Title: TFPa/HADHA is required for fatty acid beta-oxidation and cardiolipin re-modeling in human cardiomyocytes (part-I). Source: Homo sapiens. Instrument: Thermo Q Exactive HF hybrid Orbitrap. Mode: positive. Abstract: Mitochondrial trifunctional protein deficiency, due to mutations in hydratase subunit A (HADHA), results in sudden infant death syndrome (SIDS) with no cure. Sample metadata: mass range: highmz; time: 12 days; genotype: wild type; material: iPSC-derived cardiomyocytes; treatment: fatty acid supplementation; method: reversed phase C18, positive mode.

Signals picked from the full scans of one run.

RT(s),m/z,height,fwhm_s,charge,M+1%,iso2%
538,1661.3378,3.8e4,3,1,102,-
538,1596.3785,3.7e4,1,2,167,-
538,1528.9335,2.5e5,4,2,137,-
538,1559.4155,2.0e5,4,1,44,-
538,1530.4393,2.0e5,5,-,-,-
538,1536.9289,9.1e4,5,-,-,-
538,1603.3584,8.7e4,5,-,-,-
538,1691.7975,8.6e4,7,1,86,83
538,1615.8745,7.7e4,8,-,-,-
538,1584.3857,6.8e4,7,-,-,-
538,1612.8506,5.2e4,4,-,-,-
538,1509.4593,5.0e4,4,-,-,-
538,1695.8186,4.9e4,2,-,-,-
538,1757.7911,4.4e4,6,-,-,-
538,1677.8268,4.3e4,5,-,-,-
538,1671.8257,3.7e4,2,-,-,-
538,1624.3586,3.6e4,3,2,120,-
539,1652.3341,3.5e4,2,1,89,-
539,1588.8910,1.2e5,6,-,-,-
539,1557.9118,1.2e5,5,2,151,-
539,1571.4190,7.0e4,5,2,124,-
539,1527.9334,6.3e4,3,-,-,-
539,1645.8533,6.0e4,7,2,107,-
539,1630.8803,5.9e4,4,-,-,-
539,1585.9049,5.2e4,5,-,-,-
539,1626.3639,3.9e4,5,1,115,84
539,1578.4027,3.5e4,6,-,-,-
539,1529.9367,3.1e5,4,-,-,-
539,1508.4551,2.3e5,5,-,-,-
539,1559.9186,1.3e5,5,-,-,-
539,1508.9589,1.1e5,4,-,-,-
539,1526.4252,1.0e5,5,1,70,-
539,1535.9246,1.0e5,5,-,-,-
539,1589.3980,8.7e4,6,-,-,-
539,1630.3808,7.4e4,4,1,75,41
539,1572.9160,6.0e4,3,-,-,-
539,1639.8809,4.8e4,2,-,-,-
539,1699.8293,4.6e4,4,1,84,-
539,1656.3510,4.5e4,5,-,-,-
539,1602.4021,4.4e4,5,-,-,-
